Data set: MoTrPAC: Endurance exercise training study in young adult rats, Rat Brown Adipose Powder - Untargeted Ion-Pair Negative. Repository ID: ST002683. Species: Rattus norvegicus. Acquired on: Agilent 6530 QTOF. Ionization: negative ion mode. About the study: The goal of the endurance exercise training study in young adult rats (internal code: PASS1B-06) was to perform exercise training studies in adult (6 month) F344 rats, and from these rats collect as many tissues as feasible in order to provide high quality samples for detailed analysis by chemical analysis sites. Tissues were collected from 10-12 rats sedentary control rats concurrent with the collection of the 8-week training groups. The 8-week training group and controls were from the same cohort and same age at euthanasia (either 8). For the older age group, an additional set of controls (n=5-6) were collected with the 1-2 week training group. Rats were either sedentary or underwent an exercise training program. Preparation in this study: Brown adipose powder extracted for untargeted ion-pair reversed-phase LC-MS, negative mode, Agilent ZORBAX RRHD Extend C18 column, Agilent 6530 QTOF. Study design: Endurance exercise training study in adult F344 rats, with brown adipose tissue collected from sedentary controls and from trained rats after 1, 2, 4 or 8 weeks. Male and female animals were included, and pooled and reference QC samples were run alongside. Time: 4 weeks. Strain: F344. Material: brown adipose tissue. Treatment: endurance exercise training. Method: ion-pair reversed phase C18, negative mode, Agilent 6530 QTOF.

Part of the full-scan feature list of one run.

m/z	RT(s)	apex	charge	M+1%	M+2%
1095.217	970	1.5e4	1	33	11
416.242	972	1.3e4	1	27	-
281.249	973	1.5e6	1	20	2
331.265	973	2.0e5	1	26	3
563.505	973	1.1e5	1	36	9
366.227	973	8.0e4	1	22	3
363.252	973	6.6e4	1	23	4
585.486	973	5.2e4	1	39	11
804.613	973	2.0e4	1	53	19
635.502	973	1.5e4	1	48	-
448.230	973	1.3e4	1	20	-
599.368	977	1.6e4	1	34	-
464.315	978	3.2e4	1	33	5
269.249	982	2.0e4	1	22	-
623.351	985	1.4e4	1	38	11
445.369	986	2.1e4	1	29	-
599.368	987	1.9e4	1	29	9
307.264	988	7.9e4	1	22	3
470.262	988	2.6e4	1	36	13
269.249	992	2.7e4	1	21	-
978.594	994	5.2e4	1	58	24
915.599	994	2.5e4	1	68	23
614.355	1011	3.8e4	1	33	9
551.359	1011	2.3e4	1	36	9
283.264	1012	2.1e4	1	19	-
283.265	1023	1.4e6	1	18	2
567.536	1023	8.8e4	1	41	9
368.242	1023	7.7e4	1	22	3
365.268	1023	6.8e4	1	24	4
589.518	1023	4.5e4	1	40	9
951.896	1023	2.5e4	1	78	39
985.832	1023	1.2e4	1	60	26
450.245	1023	1.1e4	1	27	-
309.280	1029	2.4e5	1	23	3
391.284	1030	1.7e4	1	25	-
394.258	1030	1.6e4	1	26	-
923.507	1037	1.2e4	1	54	19
982.992	1042	8.8e5	1	22	4
980.017	1042	3.4e5	1	22	4
297.280	1045	1.4e4	1	24	-
